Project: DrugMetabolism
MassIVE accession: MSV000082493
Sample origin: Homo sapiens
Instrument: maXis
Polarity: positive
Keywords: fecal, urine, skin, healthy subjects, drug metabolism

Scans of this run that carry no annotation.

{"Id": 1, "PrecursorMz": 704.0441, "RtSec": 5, "msms": [[643.9555, 10], [644.0133, 100], [645.0123, 12], [646.0383, 4]]}

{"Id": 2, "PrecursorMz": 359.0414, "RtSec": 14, "msms": [[96.9200, 8], [112.8934, 3], [114.8900, 1], [119.9997, 1], [126.9762, 3], [134.0196, 3], [138.0518, 4], [145.0124, 2], [179.9828, 1], [180.9054, 2], [182.0439, 2], [198.8643, 1], [199.9872, 2], [204.0267, 2], [221.0978, 1], [222.8751, 1], [232.8907, 1], [234.8920, 1], [242.8617, 1], [255.0299, 5], [257.0410, 4], [257.9436, 2], [269.0081, 1], [269.0454, 15], [270.0488, 4], [271.0244, 1], [281.9868, 1], [287.0516, 2], [289.0705, 1], [300.9354, 1], [301.0369, 11], [313.0207, 1], [315.0555, 4], [317.0563, 1], [354.9031, 1], [359.0435, 100]]}

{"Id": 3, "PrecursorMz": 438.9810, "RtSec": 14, "msms": [[80.9468, 10], [138.9074, 5], [140.9090, 4], [196.8631, 8], [198.8597, 8], [200.8619, 4], [203.0459, 4], [207.0153, 5], [219.0875, 3], [254.8181, 6], [254.8814, 3], [256.8170, 10], [261.0081, 5], [381.0197, 23], [397.0004, 9], [401.0085, 3], [402.9638, 6], [403.0046, 100], [404.0063, 10], [405.0043, 4], [438.9818, 5]]}

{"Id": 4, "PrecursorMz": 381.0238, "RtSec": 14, "msms": [[80.9475, 32], [96.9197, 8], [126.9808, 5], [138.9076, 5], [140.9023, 4], [153.9899, 5], [164.9293, 3], [191.0755, 5], [196.8594, 6], [198.8607, 9], [200.8571, 11], [200.8984, 5], [203.0522, 100], [203.1051, 4], [206.8926, 4], [207.0149, 3], [207.0490, 3], [214.8949, 13], [232.9126, 4], [255.0271, 5], [256.8182, 5], [263.0128, 4], [264.8709, 3], [266.8519, 9], [267.9151, 3], [269.0424, 4], [276.9161, 4], [282.8430, 7], [283.0247, 5], [323.0208, 4], [326.8011, 4], [326.8226, 4], [335.0125, 6], [335.0469, 4], [345.0640, 4], [381.0249, 60]]}

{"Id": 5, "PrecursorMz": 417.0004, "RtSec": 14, "msms": [[199.9901, 7], [323.0170, 4], [359.0424, 19], [381.0246, 100], [382.0272, 13]]}

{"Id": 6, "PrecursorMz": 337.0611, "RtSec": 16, "msms": [[96.9208, 1], [132.0016, 2], [146.0184, 1], [159.0233, 1], [160.0368, 1], [162.0482, 1], [164.0286, 1], [175.0427, 2], [178.0072, 2], [182.0423, 1], [187.0402, 1], [194.9039, 1], [203.0477, 1], [203.0761, 4], [204.0238, 12], [205.0243, 1], [217.0553, 2], [219.0262, 1], [221.0488, 1], [221.0842, 2], [233.0479, 2], [235.0559, 1], [247.0674, 4], [248.0691, 1], [261.0458, 1], [265.0689, 1], [275.0540, 1], [277.0402, 1], [279.0541, 10], [280.0598, 1], [283.0710, 1], [293.0759, 1], [303.7000, 1], [309.0483, 1], [337.0613, 100]]}

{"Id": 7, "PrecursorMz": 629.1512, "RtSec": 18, "msms": [[315.0790, 11], [337.0611, 100], [338.0630, 13], [629.1548, 7]]}

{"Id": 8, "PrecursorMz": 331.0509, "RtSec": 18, "msms": [[82.9433, 2], [135.0013, 4], [142.0192, 2], [147.9032, 2], [150.9715, 2], [156.0001, 3], [163.0533, 2], [164.9342, 3], [171.9901, 3], [173.0258, 2], [181.0287, 2], [181.0619, 4], [183.0382, 2], [187.0340, 3], [197.0258, 3], [203.0515, 7], [207.0416, 3], [213.0579, 2], [214.0571, 5], [223.0373, 3], [225.0516, 12], [234.9865, 3], [235.0409, 2], [241.0504, 3], [243.0630, 9], [244.0651, 4], [261.0235, 2], [261.0729, 4], [269.0437, 5], [269.0670, 3], [287.0605, 7], [288.0585, 5], [304.9345, 3], [305.0624, 12], [328.2249, 2], [331.0527, 100]]}

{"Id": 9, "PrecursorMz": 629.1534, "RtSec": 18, "msms": [[279.0539, 3], [315.0787, 17], [337.0609, 100], [338.0620, 16], [339.0646, 4], [629.1523, 7]]}

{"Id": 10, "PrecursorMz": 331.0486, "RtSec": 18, "msms": [[76.0753, 5], [126.0221, 4], [140.0672, 5], [141.0309, 3], [142.0147, 3], [151.9778, 4], [162.0046, 7], [166.9604, 3], [169.0379, 3], [197.9947, 4], [201.0503, 5], [203.0568, 7], [207.0034, 3], [207.0481, 8], [211.0613, 3], [213.0707, 5], [217.0470, 4], [225.0504, 18], [226.0490, 7], [227.0276, 4], [232.9225, 4], [233.0826, 5], [243.0604, 13], [245.0422, 5], [261.0752, 17], [263.0554, 5], [267.0883, 3], [268.8748, 3], [269.0435, 9], [280.3047, 2], [287.0528, 22], [288.1578, 5], [289.0326, 6], [290.0370, 3], [305.0656, 42], [331.0497, 100]]}

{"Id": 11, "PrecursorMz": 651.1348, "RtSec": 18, "msms": [[203.0482, 4], [269.0488, 5], [315.0795, 100], [316.0835, 11], [337.0612, 7], [359.0416, 89], [360.0462, 14], [375.0043, 3], [403.0066, 7], [651.1283, 27]]}

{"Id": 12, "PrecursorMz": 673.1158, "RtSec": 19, "msms": [[156.0746, 3], [199.9871, 5], [203.0515, 11], [204.0217, 9], [234.9836, 2], [255.0318, 3], [315.0775, 54], [316.0845, 6], [316.8245, 3], [317.0773, 3], [331.0510, 6], [337.0233, 5], [337.0616, 58], [338.0610, 8], [339.0652, 3], [359.0439, 6], [375.0091, 3], [379.0027, 3], [381.0228, 39], [382.0219, 4], [384.0210, 3], [402.9994, 5], [404.0240, 3], [418.9804, 9], [434.9515, 3], [452.0203, 3], [452.8762, 4], [454.9516, 13], [456.9441, 3], [460.9554, 5], [490.9149, 3], [496.9535, 2], [514.9634, 3], [549.0251, 3], [571.8766, 3], [673.1160, 100]]}

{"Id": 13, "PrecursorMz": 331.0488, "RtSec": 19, "msms": [[80.9503, 7], [111.0884, 6], [112.0042, 6], [127.9919, 5], [139.0146, 6], [142.0153, 4], [144.0199, 7], [150.0088, 4], [167.9967, 4], [170.0110, 3], [172.9037, 4], [174.0463, 8], [174.9417, 7], [178.2014, 11], [182.0181, 5], [183.0448, 15], [190.0391, 6], [207.0415, 4], [217.0531, 4], [225.0513, 16], [227.0165, 6], [228.9470, 4], [234.0237, 5], [236.9958, 6], [243.0625, 9], [245.0425, 5], [251.0323, 4], [261.0735, 6], [262.0745, 5], [269.0451, 16], [279.0824, 4], [287.0527, 44], [289.1651, 6], [305.0611, 30], [306.0798, 5], [331.0516, 100]]}

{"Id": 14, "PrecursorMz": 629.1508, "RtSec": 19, "msms": [[315.0768, 17], [337.0610, 100], [338.0652, 13], [339.0605, 4], [629.1497, 6]]}

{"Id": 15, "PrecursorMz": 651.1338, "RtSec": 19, "msms": [[196.8667, 3], [203.0509, 6], [250.8896, 3], [269.0427, 4], [314.9845, 3], [315.0797, 100], [316.0785, 17], [337.0598, 8], [359.0431, 79], [360.0459, 8], [381.0217, 3], [403.0111, 8], [438.9960, 5], [651.1370, 38]]}

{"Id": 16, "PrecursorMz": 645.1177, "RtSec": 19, "msms": [[169.0572, 5], [175.1217, 3], [242.0212, 3], [293.0126, 3], [293.0874, 4], [294.9951, 4], [307.0060, 4], [315.0815, 7], [337.0609, 6], [353.0335, 100], [354.0424, 4], [355.0391, 9], [356.0341, 8], [359.0439, 6], [371.0353, 9], [403.0064, 5], [406.9084, 3], [477.1811, 3], [477.9202, 3], [479.0013, 6], [495.9583, 3], [528.8806, 3], [570.9991, 3], [618.4883, 4], [645.1257, 12]]}

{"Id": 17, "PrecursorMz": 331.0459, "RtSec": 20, "msms": [[139.9969, 23], [150.9731, 22], [151.0641, 30], [164.0208, 15], [180.0498, 19], [181.9858, 22], [183.0464, 38], [184.9510, 22], [195.0452, 32], [203.0513, 18], [204.0552, 15], [204.9940, 25], [206.9949, 26], [213.0491, 19], [215.0110, 21], [225.0535, 45], [242.9984, 19], [243.0678, 18], [244.0725, 13], [245.0636, 20], [251.0242, 25], [259.0068, 24], [259.1521, 21], [265.0622, 17], [269.0387, 26], [272.9825, 25], [287.0532, 100], [296.9398, 15], [305.0127, 33], [315.0137, 23]]}

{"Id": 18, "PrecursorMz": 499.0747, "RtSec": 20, "msms": [[125.9823, 6], [164.9151, 7], [200.9496, 8], [203.0450, 7], [212.9961, 7], [218.9664, 8], [225.0539, 27], [228.9946, 8], [234.9787, 14], [243.0559, 7], [251.0418, 6], [252.0341, 8], [274.0014, 6], [276.9481, 6], [280.9670, 8], [284.9287, 7], [287.0525, 19], [288.0424, 8], [305.0701, 8], [331.0054, 6], [331.0418, 100], [332.0500, 19], [333.0402, 6], [337.0040, 7], [339.0584, 8], [349.0535, 42], [350.0594, 13], [351.0028, 5], [351.0551, 8], [353.0181, 8], [381.0527, 6], [411.0370, 7], [412.0487, 7], [420.9904, 7], [454.9854, 6], [486.0161, 7]]}

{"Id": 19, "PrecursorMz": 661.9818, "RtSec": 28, "msms": [[114.8969, 5], [178.0545, 7], [191.0289, 5], [229.9617, 10], [315.0826, 27], [316.0761, 16], [346.0426, 6], [375.0107, 16], [403.0065, 6], [436.8251, 6], [440.9182, 4], [440.9828, 4], [478.7984, 8], [522.9565, 4], [526.8976, 12], [528.0530, 6], [555.0587, 8], [566.0899, 7], [587.0002, 5], [622.0252, 44], [640.9715, 7], [659.9252, 8], [659.9868, 100], [661.9792, 18]]}

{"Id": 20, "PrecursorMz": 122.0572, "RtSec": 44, "msms": [[79.0160, 13], [79.0541, 13], [88.0248, 58], [97.0262, 23], [101.0538, 18], [104.0076, 14], [111.0471, 8], [120.0797, 14], [122.0560, 100]]}

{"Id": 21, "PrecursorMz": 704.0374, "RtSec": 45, "msms": [[340.9873, 4], [506.7937, 4], [625.9241, 3], [644.0091, 100], [645.0157, 16], [646.0141, 7]]}

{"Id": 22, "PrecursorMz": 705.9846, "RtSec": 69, "msms": [[248.9763, 4], [275.9891, 3], [348.9324, 4], [366.9709, 4], [467.0333, 5], [470.8304, 4], [551.2344, 3], [553.2684, 3], [554.8159, 4], [582.0003, 3], [602.0062, 3], [620.8020, 3], [622.0351, 4], [644.0118, 100], [644.9208, 3], [645.0136, 21], [646.0315, 3], [646.2006, 3], [679.9963, 4]]}

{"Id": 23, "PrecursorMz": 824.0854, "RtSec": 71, "msms": [[120.9876, 8], [135.0072, 11], [200.8536, 9], [226.9486, 6], [237.0330, 8], [343.0072, 12], [443.9967, 11], [489.9465, 9], [494.7728, 6], [534.8176, 7], [547.0731, 7], [592.9409, 6], [632.9446, 7], [644.0172, 100], [645.0103, 11], [646.0216, 21], [667.3724, 9], [668.8173, 11], [685.9718, 9], [706.7973, 7], [707.1365, 11], [708.3483, 5], [754.7788, 9]]}

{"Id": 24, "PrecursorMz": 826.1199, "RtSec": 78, "msms": [[144.0785, 5], [175.0301, 15], [188.0695, 32], [190.9446, 5], [204.0101, 4], [205.0653, 6], [205.0997, 22], [206.0986, 9], [206.8333, 4], [268.9224, 7], [411.0042, 7], [474.9718, 5], [483.0272, 5], [547.8782, 7], [551.9011, 5], [620.0041, 15], [622.0272, 100], [622.9524, 4], [623.0344, 9], [627.6304, 6], [638.8442, 5], [643.9908, 5], [706.1553, 12], [707.5889, 5], [719.3212, 9], [755.0314, 5]]}

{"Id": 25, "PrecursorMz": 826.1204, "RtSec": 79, "msms": [[162.9173, 7], [188.0683, 27], [189.0750, 3], [204.8195, 3], [205.0963, 40], [206.0980, 6], [249.0602, 5], [583.0695, 3], [617.0487, 4], [621.8467, 6], [622.0303, 100], [622.2297, 5], [623.0112, 15], [623.0433, 21], [624.9188, 3], [628.8245, 3], [644.0184, 14], [645.0087, 4], [690.8651, 3], [692.7993, 3], [708.0076, 3], [714.7075, 4], [747.0300, 6], [750.3293, 3]]}

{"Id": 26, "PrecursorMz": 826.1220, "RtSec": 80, "msms": [[188.0696, 33], [189.0747, 9], [202.9870, 4], [204.9696, 4], [205.0966, 34], [206.1019, 13], [227.0687, 3], [400.9499, 5], [401.7982, 3], [464.4728, 5], [558.0146, 7], [600.8551, 4], [621.8021, 7], [622.0292, 100], [623.0286, 24], [623.3002, 3], [632.9758, 6], [644.0161, 7], [652.0798, 4], [685.8167, 5], [690.8117, 5], [752.8538, 3], [756.9889, 4], [765.8333, 3], [784.9827, 5], [822.9543, 4]]}

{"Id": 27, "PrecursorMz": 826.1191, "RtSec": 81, "msms": [[146.0586, 3], [188.0685, 27], [199.0370, 4], [205.0935, 17], [330.9307, 3], [335.0416, 3], [411.0605, 3], [456.0015, 5], [475.9955, 4], [618.9042, 4], [621.0349, 4], [621.9438, 4], [622.0267, 100], [623.0286, 9], [624.0152, 6], [779.1047, 3], [823.0215, 3]]}

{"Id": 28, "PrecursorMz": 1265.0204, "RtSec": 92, "msms": [[316.7798, 8], [466.7641, 5], [627.1912, 6], [644.0087, 100], [644.1650, 6], [645.0225, 15], [646.0363, 5], [791.3866, 5], [877.7172, 7], [889.2565, 5], [953.2910, 4], [961.8162, 4], [1002.6393, 4], [1003.4559, 4], [1045.9360, 5], [1060.0374, 12], [1104.4958, 3], [1159.7498, 4], [1161.3774, 7], [1171.1804, 7], [1220.7919, 4]]}

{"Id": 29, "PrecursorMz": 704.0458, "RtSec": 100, "msms": [[643.8405, 3], [643.9429, 13], [644.0098, 100], [645.0161, 11]]}

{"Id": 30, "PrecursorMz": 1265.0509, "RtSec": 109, "msms": [[149.0163, 6], [644.0103, 100], [645.0044, 11], [646.0275, 17], [669.1702, 5], [764.2460, 7], [793.1968, 6], [860.7580, 9], [881.3537, 10], [896.7518, 4], [919.1168, 8], [1007.1617, 5], [1099.0331, 5], [1128.4578, 4], [1226.8855, 8]]}

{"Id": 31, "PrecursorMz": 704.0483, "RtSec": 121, "msms": [[504.6754, 3], [581.8069, 4], [586.8115, 3], [588.2505, 3], [622.0396, 4], [643.6151, 4], [643.9330, 4], [644.0171, 100], [645.0133, 29]]}

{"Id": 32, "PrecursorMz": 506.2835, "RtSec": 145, "msms": [[86.0928, 17], [129.0999, 51], [130.0635, 28], [159.0938, 34], [160.0942, 37], [171.8401, 21], [175.0344, 22], [199.1765, 17], [201.0667, 18], [226.1171, 23], [238.1301, 20], [250.9347, 22], [250.9529, 25], [271.1760, 24], [288.1982, 29], [295.1668, 20], [310.8667, 24], [360.8385, 18], [366.7389, 22], [367.0840, 18], [384.2676, 17], [399.7130, 22], [405.7431, 17], [449.9160, 25], [459.2545, 18], [459.9134, 21], [460.2403, 17], [471.2912, 18], [488.2620, 53], [488.3203, 36], [489.3068, 21], [503.2613, 21], [506.2902, 100]]}

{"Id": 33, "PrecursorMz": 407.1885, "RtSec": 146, "msms": [[82.0631, 10], [86.0966, 24], [143.0813, 11], [145.1124, 6], [165.0740, 8], [174.1137, 8], [175.1159, 21], [205.1516, 6], [225.1446, 13], [227.1731, 7], [228.1044, 14], [262.8973, 8], [288.1969, 19], [310.9551, 5], [330.0592, 10], [332.9842, 8], [334.2150, 6], [337.1098, 11], [338.8504, 13], [349.1884, 7], [362.9202, 5], [388.1751, 7], [401.2921, 12], [402.2945, 9], [405.2624, 7], [407.1903, 100]]}

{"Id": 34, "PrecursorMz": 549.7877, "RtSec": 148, "msms": [[110.0677, 17], [156.1066, 7], [158.0827, 3], [165.0758, 5], [169.0772, 4], [195.0888, 7], [218.1214, 4], [251.1320, 9], [271.1773, 3], [273.1668, 4], [278.1393, 10], [288.1269, 7], [296.1516, 21], [314.9946, 12], [324.0589, 5], [324.1465, 12], [341.2509, 3], [350.3405, 3], [357.1387, 7], [384.9421, 5], [398.0146, 5], [403.1508, 5], [425.1998, 5], [428.8387, 6], [435.1630, 7], [452.2127, 5], [473.2546, 4], [480.3009, 3], [481.0719, 3], [487.2115, 3], [488.9768, 5], [492.8702, 3], [522.2210, 3], [545.6735, 5], [549.7861, 100]]}

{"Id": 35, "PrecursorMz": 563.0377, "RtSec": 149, "msms": [[164.9203, 7], [217.7989, 8], [293.0126, 100], [294.0262, 6], [295.0178, 11], [312.0322, 15], [330.9563, 13], [336.7996, 11], [366.0770, 9], [375.0581, 6], [408.9936, 8], [424.8141, 8], [431.9807, 10], [436.9338, 10], [442.8507, 8], [460.9566, 7], [481.9861, 6], [504.0804, 8], [546.8926, 15], [560.7257, 11]]}

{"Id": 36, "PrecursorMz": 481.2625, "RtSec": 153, "msms": [[83.0244, 6], [120.0824, 9], [133.0809, 15], [173.1283, 8], [183.0281, 7], [218.9190, 11], [222.9513, 7], [224.9710, 5], [227.0791, 11], [257.1488, 11], [355.0131, 11], [378.9339, 8], [384.8848, 7], [396.9937, 7], [404.0280, 6], [409.1793, 7], [412.2622, 6], [446.2137, 9], [455.8485, 6], [481.2611, 100]]}

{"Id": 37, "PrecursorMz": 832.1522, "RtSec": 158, "msms": [[175.0302, 4], [209.1147, 4], [211.1291, 100], [211.2620, 4], [212.1340, 21], [226.9544, 4], [229.1445, 4], [288.9173, 6], [293.0564, 4], [316.9864, 4], [324.1558, 3], [332.9335, 4], [400.7487, 4], [501.0628, 4], [506.7655, 5], [526.8706, 4], [527.3620, 4], [580.7939, 4], [607.0109, 4], [623.9647, 3], [634.8825, 3], [640.6772, 3], [644.0132, 14], [645.0165, 9], [689.8932, 4], [751.0688, 6], [820.0989, 4], [829.0463, 7]]}

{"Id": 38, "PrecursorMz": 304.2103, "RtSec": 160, "msms": [[85.0271, 14], [145.0486, 6], [182.9589, 8], [189.0806, 9], [215.1147, 8], [244.9128, 6], [245.1391, 14], [258.8567, 7], [260.8975, 7], [286.1843, 4], [304.2141, 100]]}

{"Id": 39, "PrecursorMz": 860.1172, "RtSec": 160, "msms": [[80.9453, 9], [148.0349, 10], [239.0570, 13], [239.0878, 100], [239.1252, 5], [240.0933, 13], [241.0835, 6], [241.0977, 8], [242.8704, 5], [325.1284, 6], [371.9005, 6], [372.9012, 7], [486.9246, 6], [496.8685, 5], [502.9562, 7], [545.0028, 6], [548.8879, 7], [562.8474, 10], [567.6664, 6], [594.8239, 7], [624.8834, 8], [630.1899, 5], [635.7333, 4], [644.1605, 8], [666.8921, 8], [678.8260, 5], [696.8906, 7], [724.6138, 9], [739.1541, 6], [762.6902, 5], [763.2194, 9], [768.6600, 4], [776.7826, 7], [801.0806, 4], [834.4072, 9]]}

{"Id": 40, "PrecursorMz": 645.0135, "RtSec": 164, "msms": [[149.0092, 32], [273.0123, 26], [276.0857, 29], [292.9455, 21], [306.9294, 40], [314.0903, 39], [316.9127, 16], [328.2049, 34], [360.9660, 28], [377.8553, 21], [386.1498, 19], [436.8610, 19], [448.7815, 23], [452.7454, 16], [470.7379, 30], [473.0191, 16], [484.8903, 25], [500.9459, 42], [517.3299, 19], [528.9053, 18], [529.8796, 23], [549.6588, 20], [579.8645, 31], [603.0356, 19], [609.1873, 26], [624.8160, 25], [626.3940, 26], [634.4724, 18], [645.0080, 100]]}
